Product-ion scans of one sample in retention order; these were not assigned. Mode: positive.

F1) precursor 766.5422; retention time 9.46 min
strong (>30%): 157.1225 215.1659
medium (5-30%): 115.0734 158.1229 175.1366 206.1433 216.1696 233.1764 273.2057 308.1506 429.2762 438.2956 487.3174 719.5030

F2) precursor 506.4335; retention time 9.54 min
strong (>30%): 137.1346 251.0514 252.0508
medium (5-30%): 95.0878 107.1049 125.0611 167.9907 168.9951 177.1684 191.1766 377.1849 504.3238 504.4176 506.4359

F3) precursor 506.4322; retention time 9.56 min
strong (>30%): 167.9952 251.0452
medium (5-30%): 110.0198 119.0832 121.0304 146.0977 148.1165 184.2164 224.1951 252.0482 257.2367 259.2403 309.1329 404.1987

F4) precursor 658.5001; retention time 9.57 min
strong (>30%): 658.4987
medium (5-30%): 434.2492 546.3771 547.3842
weak (<5%): 119.0813 133.1005 187.0737 241.0864 304.1168 416.2375 432.2325 548.3754 655.5044 656.4825

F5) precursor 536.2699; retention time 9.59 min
strong (>30%): 295.2095 369.2784
medium (5-30%): 97.0823 179.0868 181.1060 197.1350 198.1461 243.2086 261.2216 277.2030 282.2769 296.2141 313.2246 314.2219

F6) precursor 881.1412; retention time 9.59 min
strong (>30%): 117.0912 175.1348 233.1748
medium (5-30%): 108.0841 115.0759 146.1108 157.1210 159.1383 176.1356 234.1826 291.2136 309.2260 367.2767 425.3098

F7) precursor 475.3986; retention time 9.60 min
strong (>30%): 121.0152 137.0063 153.0026 155.0161 171.0148 223.1202
medium (5-30%): 113.0005 122.0128 123.0155 167.9923 251.0523 472.3553 473.3821 475.3938

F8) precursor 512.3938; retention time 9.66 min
strong (>30%): 129.0685 137.0423 207.1177 469.3732
medium (5-30%): 173.1299 216.1706 256.2337 282.2838 283.2911 287.1698 371.2104 387.0838 387.1691 423.2972

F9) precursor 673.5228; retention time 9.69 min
strong (>30%): 177.0885 193.1193 337.2339
medium (5-30%): 109.1006 167.9931 178.0904 265.1773 425.3202 497.3840 535.4763
weak (<5%): 209.1510 266.1849 338.2367

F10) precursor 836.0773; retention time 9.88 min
strong (>30%): 836.0764
medium (5-30%): 157.1247
weak (<5%): 117.0932 206.1416 215.1670 235.1600 293.2046 331.2443 371.2401 411.2684 429.2805 661.4647 707.5140 833.5840

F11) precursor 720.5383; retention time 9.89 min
strong (>30%): 720.5405
medium (5-30%): 278.1377 325.1489 390.2598 436.2661 453.2145 496.2878 497.2959 548.3945 549.3961 593.3734 608.4135 609.4236
weak (<5%): 610.4373

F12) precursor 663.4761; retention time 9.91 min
strong (>30%): 107.0888 137.1353 237.0915
medium (5-30%): 121.1017 135.1158 147.1216 149.1301 177.1605 178.1686 191.1823 194.0713 225.0938 661.4337 661.4906

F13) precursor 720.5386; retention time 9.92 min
strong (>30%): 608.4203 720.5430
medium (5-30%): 234.1468 278.1384 324.1489 384.1634 436.2755 452.3080 453.2182 467.2369 496.2914 497.2957 548.4003 609.4227

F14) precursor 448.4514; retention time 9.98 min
strong (>30%): 448.4479
medium (5-30%): 95.1103 100.0781 100.1151 109.1010 111.1201 114.0867 135.1175 149.1340 177.1646 196.1855 252.2828 349.3543 366.3682

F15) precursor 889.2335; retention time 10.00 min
strong (>30%): 149.0458 221.0859 225.0421 239.0989 281.0533 299.0598 341.0204 355.0680 356.0681 359.0325 415.0360 429.0909 475.0058
medium (5-30%): 342.0180

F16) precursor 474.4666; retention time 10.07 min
strong (>30%): 107.0862 109.0978 167.9927 474.4714
medium (5-30%): 111.0824 114.0933 156.1767 168.9984 182.1503 196.1713 223.2036 226.2113 280.2603 357.3430

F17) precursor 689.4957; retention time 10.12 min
strong (>30%): 689.4889
medium (5-30%): 167.9942 173.0744 194.9636 466.2502 551.4927 577.3604 578.3818 579.3902 659.4227 660.4442 669.0981 685.3958 686.5433

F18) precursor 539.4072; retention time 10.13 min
strong (>30%): 175.0183 261.1202 401.2731
medium (5-30%): 169.0806 193.0258 279.2765 280.2694 282.2752 309.0986 405.2078 465.3937 500.3858 536.5708 537.4581

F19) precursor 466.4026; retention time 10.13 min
strong (>30%): 230.2485
medium (5-30%): 123.1163 147.1148 161.1331 168.0535 169.9877 183.0863 194.9804 202.2144 203.1509 213.2417 217.0459 231.2468 383.2953

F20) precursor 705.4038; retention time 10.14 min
strong (>30%): 705.4047
medium (5-30%): 195.0054 648.1163 703.4620
weak (<5%): 216.0473 241.1713 247.2045 261.1310 321.1339 355.0654 359.0388 369.2840 634.3180 702.5169

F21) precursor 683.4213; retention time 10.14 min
strong (>30%): 105.0732 327.0815 353.0925 453.2214 467.2431 479.2354 557.2856 579.3679 580.3611 605.3820 606.3749 681.5187 683.4225
medium (5-30%): 199.0379

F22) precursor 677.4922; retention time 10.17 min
strong (>30%): 107.0872 109.1031 137.1323 147.1157 187.0727 223.0711 225.0890 249.0903 251.1002 263.0997 291.1432 349.1765 535.4682 677.4948

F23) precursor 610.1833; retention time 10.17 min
strong (>30%): 221.0842 239.0937 285.0087 299.0604 355.0704 356.0691
medium (5-30%): 149.0467 167.0566 266.9973 281.0491 357.0625 400.9869 401.9794 415.0370

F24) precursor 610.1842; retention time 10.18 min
strong (>30%): 221.0845 239.0960 285.0106 299.0616 355.0691 356.0714
medium (5-30%): 147.0665 149.0437 267.0002 281.0504 286.0071 357.0690 400.9893 415.0358

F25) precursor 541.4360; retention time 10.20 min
strong (>30%): 175.0144 401.2758 541.4407
medium (5-30%): 120.9439 167.9874 175.1494 207.1726 261.1226 262.1237 376.2753 402.2759 457.2633 506.3911 539.4157

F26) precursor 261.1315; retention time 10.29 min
strong (>30%): 261.1309
medium (5-30%): 166.0610 167.0699 184.1010 217.8852 228.8562 231.8648 259.1143

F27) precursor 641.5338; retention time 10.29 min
strong (>30%): 641.5413
medium (5-30%): 98.9862 124.0902 279.1741 314.3466 639.5100
weak (<5%): 101.0861 146.9770 173.0099 247.1068 269.1292 273.0956 488.0935 598.5428

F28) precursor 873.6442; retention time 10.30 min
strong (>30%): 873.6436
weak (<5%): 109.0764 124.1202 163.1581 401.2638 517.0412 549.4941 633.2585 679.4512 731.4190 869.6061 871.5999 871.6406 871.7097

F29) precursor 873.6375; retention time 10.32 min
strong (>30%): 873.6389
medium (5-30%): 374.1689 410.2542 481.3413 668.4417 690.2465 871.0654
weak (<5%): 117.9753 175.1323 244.1771 593.2762 671.4185 811.8938 843.5226

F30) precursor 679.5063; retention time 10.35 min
strong (>30%): 495.2650 496.2702 551.3275 552.3295 607.3914
medium (5-30%): 109.1012 439.2059 440.2066 608.3948 663.4481 664.4478
weak (<5%): 121.1005 161.1346 498.2708

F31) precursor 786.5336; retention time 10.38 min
strong (>30%): 124.0871 125.0822 495.2640 551.3294 607.3873
medium (5-30%): 123.0912 439.2015 496.2690 552.3279 553.3361 608.3976 663.4489 664.4516 665.4537

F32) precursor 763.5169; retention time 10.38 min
strong (>30%): 101.0729 102.1273
medium (5-30%): 98.0687 102.0753 173.1293 419.2011 552.3082 573.3354 609.3972 663.4684 663.5294 664.3099 720.3892 759.5785

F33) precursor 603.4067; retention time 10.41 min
strong (>30%): 603.4050
medium (5-30%): 109.1045 174.9993 177.1405 213.0144 219.2051 228.9992 230.0131 235.1569 296.2005 356.3429 389.1964 594.4196 601.4537

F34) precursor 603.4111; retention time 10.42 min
strong (>30%): 603.4107
medium (5-30%): 129.0668 164.9875 299.3095 325.1725 348.0896 600.4797 601.4633 601.5443
weak (<5%): 131.0833 241.1042 389.2478 570.5128 601.1060

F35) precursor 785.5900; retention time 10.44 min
strong (>30%): 124.0876 785.5940
medium (5-30%): 125.0837 249.0452 276.0685 384.1503 495.2557 551.3264 641.6210 665.4764 700.0225 782.8946 783.5367 783.5703

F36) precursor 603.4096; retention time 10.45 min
strong (>30%): 603.4036
medium (5-30%): 141.0180 147.0500 165.1543 188.9935 198.9886 225.2267 282.2387 392.2339 454.2630 522.3329 523.4705 537.5344 599.3174

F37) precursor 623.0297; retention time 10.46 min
strong (>30%): 540.0065 623.0323
medium (5-30%): 247.9267 282.2780 289.9454 291.9348 309.9474 393.9728 455.9823 475.9903 477.9864 541.0101 558.0098 559.0172

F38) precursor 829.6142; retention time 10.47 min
strong (>30%): 829.6177
medium (5-30%): 165.1059 166.1023 227.0255 282.2839 283.2824 293.2027 295.1706 355.0674 564.9868 565.4359 566.9918 670.4202 706.5085

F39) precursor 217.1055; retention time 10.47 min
strong (>30%): 217.1016
medium (5-30%): 118.0784 131.0748 147.0882

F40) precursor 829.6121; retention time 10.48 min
strong (>30%): 829.6239
medium (5-30%): 166.1148 299.1171 477.3368 565.4890 579.3408 579.4986 599.2564 746.0562 791.4116 798.0643 815.5366 826.6056 827.6137

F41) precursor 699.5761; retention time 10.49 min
strong (>30%): 699.5731
medium (5-30%): 164.0078 535.4844 557.4492
weak (<5%): 131.0890 215.0532 271.0987 286.9981 327.0699 362.3211 560.5109 560.5607 677.1456 697.5355

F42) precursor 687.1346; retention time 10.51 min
strong (>30%): 685.4353 687.1384
weak (<5%): 175.1302 177.1132 233.1754 248.1668 322.7025 351.7377 371.2358 380.2256 408.2497 525.8637 545.3720 617.5085

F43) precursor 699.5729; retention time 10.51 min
strong (>30%): 699.5699
medium (5-30%): 120.9610 164.0063 197.0388 271.2215 537.4896 558.4554 697.4530
weak (<5%): 115.1111 163.0824 368.9624 494.5998 535.4656 559.5189

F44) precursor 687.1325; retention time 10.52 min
strong (>30%): 685.4321 687.1295
weak (<5%): 175.1366 186.1266 233.1804 331.2199 603.4260 684.4094 685.6022

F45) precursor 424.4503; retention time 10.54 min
strong (>30%): 102.0806 130.1607 176.9839 190.9969 198.1831 214.9950 256.2710 283.1026 313.3791 368.3826 369.3856 408.7291 422.2820 422.3834

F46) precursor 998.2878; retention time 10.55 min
strong (>30%): 299.0627 355.0712 356.0757 371.1039
medium (5-30%): 223.0697 281.0538 285.0146 300.0640 341.0180 357.0676 359.0300 372.1054 429.0922 445.1215

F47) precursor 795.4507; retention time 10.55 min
strong (>30%): 195.0038 795.4442
medium (5-30%): 123.1340 191.1938 376.1900 515.2866 524.3713 724.3477 737.4319 791.6138 792.5555 793.0337 793.5015 793.6091

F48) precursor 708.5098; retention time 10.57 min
strong (>30%): 439.2078 495.2640 496.2587 551.3271 607.3977
medium (5-30%): 234.1775 364.1748 468.2417 475.3195 552.3345 663.4491 664.4541 671.4128 687.1263

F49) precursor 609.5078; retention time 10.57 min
strong (>30%): 609.5035
medium (5-30%): 189.0049 193.1098 203.0244 233.1095 241.2643 267.9523 280.1994 280.2565 286.1147 311.1469 315.0541 524.3955 607.4127

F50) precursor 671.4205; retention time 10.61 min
strong (>30%): 671.4193
medium (5-30%): 175.1526 209.1243 263.2339 284.0293 285.0077 308.8538 338.2254 361.2831 365.1845 487.3169 509.4649 667.7936 668.1038

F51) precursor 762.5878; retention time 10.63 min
strong (>30%): 762.5803
medium (5-30%): 223.0912 290.2022 300.1724 336.2155 381.2083 392.2745 403.2804 494.3496 548.3976 606.4635 623.3768 650.4618 759.5672

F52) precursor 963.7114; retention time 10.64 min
strong (>30%): 963.7133
medium (5-30%): 310.2787 369.0120 960.2245 960.6350 961.6702
weak (<5%): 248.2525 308.2665 331.2772 508.4160 537.3044 675.0289 960.7058 961.1741

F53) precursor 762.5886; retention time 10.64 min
strong (>30%): 606.4694 650.4897 762.5952
medium (5-30%): 202.0585 231.1509 234.1564 336.2154 346.2742 380.1943 494.3403 607.4652 608.4789 650.4495 758.5309

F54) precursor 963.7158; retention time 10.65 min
strong (>30%): 963.7180
medium (5-30%): 191.0649 195.0043 307.2812 309.2642 419.2252 537.4901 624.9926 881.9714 904.4893 949.0172 959.6494 961.2589 961.6089

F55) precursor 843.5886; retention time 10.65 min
strong (>30%): 843.5864
medium (5-30%): 139.0894 185.1310 202.1400 210.0575 300.0598 420.0024 452.1370 499.0193 570.2401 687.1299 840.6510 841.4778 841.5137

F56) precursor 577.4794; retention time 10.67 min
strong (>30%): 577.4838
medium (5-30%): 101.0730 193.1969 226.8122 251.0131 282.1060 289.0501 294.1626 333.1641 403.2347 464.2385 517.3330 519.4833 575.4108

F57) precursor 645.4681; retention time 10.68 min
strong (>30%): 577.4783 578.4867
medium (5-30%): 123.1193 136.8622 183.0788 195.0678 205.1970 225.0893 247.2078 277.1549 307.1521 331.2162 350.2205 579.5175

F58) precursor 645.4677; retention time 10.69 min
strong (>30%): 225.0906 577.4803 578.4822
medium (5-30%): 119.0844 137.9769 147.0425 187.0713 227.1039 233.1264 236.0834 264.1521 279.1742 307.1766 381.3467

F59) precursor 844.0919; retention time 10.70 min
strong (>30%): 844.0975
medium (5-30%): 98.0635 167.9906 231.2099 281.3042 283.2673 291.1443 299.2628 377.2218 840.5807 841.5505 841.6210 842.4813 842.5701

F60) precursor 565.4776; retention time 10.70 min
strong (>30%): 565.4811
medium (5-30%): 191.1658 200.9688 275.1483 282.2800 283.2829 289.2393 297.2712 325.2483 399.3219 471.1597 496.4588 518.4520 563.3723

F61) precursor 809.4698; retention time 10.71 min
strong (>30%): 809.4687
medium (5-30%): 95.0807 195.0039 217.1098 343.2274 363.2226 388.1947 396.1774 396.2398 415.2517 577.5059 646.5348 687.1332 807.6226

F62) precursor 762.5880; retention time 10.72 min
strong (>30%): 650.4574 762.5809
medium (5-30%): 224.1064 260.1242 262.1469 306.1301 392.2859 392.3195 419.2577 494.3483 538.3326 604.4503 605.4532 652.4821

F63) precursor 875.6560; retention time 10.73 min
strong (>30%): 875.6583
weak (<5%): 173.0863 215.1814 278.9963 313.2747 328.9619 449.2664 503.3245 519.4665 604.5343 705.4977 817.6484 832.6096 872.5960

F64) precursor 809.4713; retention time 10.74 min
strong (>30%): 809.4617
medium (5-30%): 805.5962 805.6337
weak (<5%): 199.0983 203.1780 207.0071 250.1027 294.1104 351.2448 507.3554 575.5573 805.3579 806.6022 807.6164

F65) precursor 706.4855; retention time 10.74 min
strong (>30%): 706.4813
medium (5-30%): 137.1357 175.1358 195.0093 283.2651 430.2971 551.3298 607.3840 608.4025 663.4623 686.8005 704.5593
weak (<5%): 193.1048 703.4385

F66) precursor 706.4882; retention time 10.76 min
strong (>30%): 706.4821
medium (5-30%): 102.1294 117.0908 118.0875 157.1077 176.9995 195.0007 207.1191 552.3298 664.4700 703.4744 704.5054
weak (<5%): 283.2770 583.2799

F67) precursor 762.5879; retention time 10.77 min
strong (>30%): 762.5887
medium (5-30%): 216.1397 234.1560 408.1931 426.2170 494.3560 538.3406 650.4498 650.4754 651.4611 758.6228 758.8325 759.5648 759.6265

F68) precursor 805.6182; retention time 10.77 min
strong (>30%): 805.6179
weak (<5%): 198.9676 217.1940 245.0749 371.0814 526.7858 549.3694 631.5605 661.9282 735.4578 802.8844 803.3736 803.5486 803.6390

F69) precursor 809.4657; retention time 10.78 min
strong (>30%): 809.4694
medium (5-30%): 805.6117 806.6194 807.6149
weak (<5%): 193.1971 203.1783 267.0901 320.0542 564.3546 706.8330 805.6860 805.8063 806.7340 807.8640

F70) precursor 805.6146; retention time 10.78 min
strong (>30%): 805.6063
weak (<5%): 105.0714 110.1076 203.1762 225.0336 261.1473 273.2664 620.2172 657.3519 661.3784 692.3661 789.4825 802.6716 803.6714

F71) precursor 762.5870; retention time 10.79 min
strong (>30%): 762.5883
medium (5-30%): 334.1201 400.2535 418.2573 448.3390 494.3515 538.3280 539.3461 604.4687 650.4674 651.4686 705.5213 758.6213 759.6177

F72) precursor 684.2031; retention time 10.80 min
strong (>30%): 149.0453 207.0316 221.0844 225.0429 239.0937 341.0189 342.0173 355.0706 359.0285 429.0895 430.0894
medium (5-30%): 167.0566 285.0099 360.0307

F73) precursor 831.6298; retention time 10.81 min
strong (>30%): 831.6280
weak (<5%): 147.0642 173.1506 221.0823 239.1082 267.0869 399.2588 415.0399 557.2798 683.4314 705.5066 706.5070 773.5896 787.5024

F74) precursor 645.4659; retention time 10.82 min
strong (>30%): 577.4750 578.4736
medium (5-30%): 165.1262 187.0746 203.1765 237.0922 273.2527 287.1960 309.1279 601.4416 642.4656 642.5974 642.7785 643.4888

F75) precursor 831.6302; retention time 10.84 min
strong (>30%): 831.6292
weak (<5%): 105.0699 149.0408 239.0917 267.0855 557.2905 579.3585 661.4265 683.4200 684.4341 705.4898 706.4825 721.4622 788.4888

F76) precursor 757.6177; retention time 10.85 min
strong (>30%): 757.6165
weak (<5%): 113.0703 172.9800 205.0954 251.2143 301.2289 307.2698 329.1094 377.1958 382.0311 391.2792 422.0454 426.2259 706.1521

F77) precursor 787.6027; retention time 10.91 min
strong (>30%): 787.6055
weak (<5%): 137.1382 160.9894 219.1762 326.1044 333.1037 351.0453 367.3330 370.1461 374.2863 426.2669 551.4083 686.4589 785.5833

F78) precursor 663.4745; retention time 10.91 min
strong (>30%): 136.0597 149.1322 195.0816 199.0762 241.0878 249.1233 251.1089 309.1472
medium (5-30%): 145.1030 159.0477 161.1356 245.0967 265.1334 592.4972

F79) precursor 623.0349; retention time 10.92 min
strong (>30%): 540.0043 623.0309
medium (5-30%): 290.9288 331.9519 333.9468 349.9825 393.9684 415.9668 455.9823 476.0037 477.9911 541.0000 558.0276 620.3613

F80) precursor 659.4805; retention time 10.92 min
strong (>30%): 591.5013
medium (5-30%): 173.1369 175.1583 199.0775 241.0954 249.1308 251.1138 252.1135 287.2014 309.1465 592.4937 592.5312 593.5137 639.5193

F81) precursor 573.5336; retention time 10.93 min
strong (>30%): 573.5277
medium (5-30%): 115.0652 158.9828 183.0294 217.1618 251.0593 305.9533 311.0026 570.5812
weak (<5%): 394.9551 499.4965 540.0428 570.3239 570.4812

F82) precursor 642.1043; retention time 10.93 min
strong (>30%): 642.0955
medium (5-30%): 175.0129 201.0314 211.0214 265.1231 279.0839 280.0798 369.3169 389.2831 487.3452 573.4932 577.4729 637.1180 640.3026

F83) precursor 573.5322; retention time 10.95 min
strong (>30%): 573.5303
medium (5-30%): 376.3268 491.2905 571.4907
weak (<5%): 266.1788 361.1930 391.1908 433.2879 461.0155 465.4790 491.3702 527.5446 535.0295 571.4542

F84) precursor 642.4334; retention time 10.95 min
strong (>30%): 642.4405
medium (5-30%): 153.0003 157.1234 194.0147 279.0770 323.0306 391.1859 577.4866 578.4744 595.4019 612.4286 622.0268 638.6483 640.4084

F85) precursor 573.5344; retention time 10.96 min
strong (>30%): 573.5320
medium (5-30%): 189.1697 286.2509 571.4858
weak (<5%): 155.0704 167.9824 227.0031 251.0458 251.2311 265.1899 343.9767 386.1923 464.3942 570.5187

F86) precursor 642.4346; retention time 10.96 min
strong (>30%): 642.4398
medium (5-30%): 231.0654
weak (<5%): 140.9940 181.0961 222.2153 235.1307 255.1570 338.3436 362.3428 463.1610 473.2308 624.5944 639.5703 640.9091

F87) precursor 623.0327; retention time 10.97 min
strong (>30%): 475.9927 477.9897 540.0036 558.0205 623.0270
medium (5-30%): 186.9615 290.0105 331.9546 353.9405 393.9689 413.9735 415.9748 455.9863 541.0046

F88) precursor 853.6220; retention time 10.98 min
strong (>30%): 850.0892 853.6254
medium (5-30%): 115.9660 211.1173 219.1769 286.0641 286.9901 305.2127 328.9413 354.2820 371.3813 597.4867 700.8431 797.5923

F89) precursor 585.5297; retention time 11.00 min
strong (>30%): 585.5333
medium (5-30%): 119.9554 149.1306 175.1304 282.2798 283.2916 301.1999 311.9525 407.1331 570.4999 582.5257 583.2064 583.3364 583.4540

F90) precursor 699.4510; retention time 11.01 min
strong (>30%): 164.0084 699.4506
medium (5-30%): 215.1368 314.2921 342.7360 359.1571 429.2783 554.3552 558.4730 561.4618 629.4933 655.4290 670.4657 696.4643

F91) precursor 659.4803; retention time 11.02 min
strong (>30%): 591.4982 592.4977
medium (5-30%): 119.0858 134.0936 136.0598 167.9933 170.0137 277.0995 306.1667 362.3016 516.3433 595.9610 644.3854 656.3891

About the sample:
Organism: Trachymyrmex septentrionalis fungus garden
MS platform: maXis
Run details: extract: dichloromethane-methanol 2:1; latitude and longitude as deposited: 33.01 N, 81.90 W; method: reverse phase C18, ESI positive, maXis Q-TOF; material: fungus garden
Project: IIN - Fungus-growing T. septentrionalis Gardens Extracts LC-MS/MS
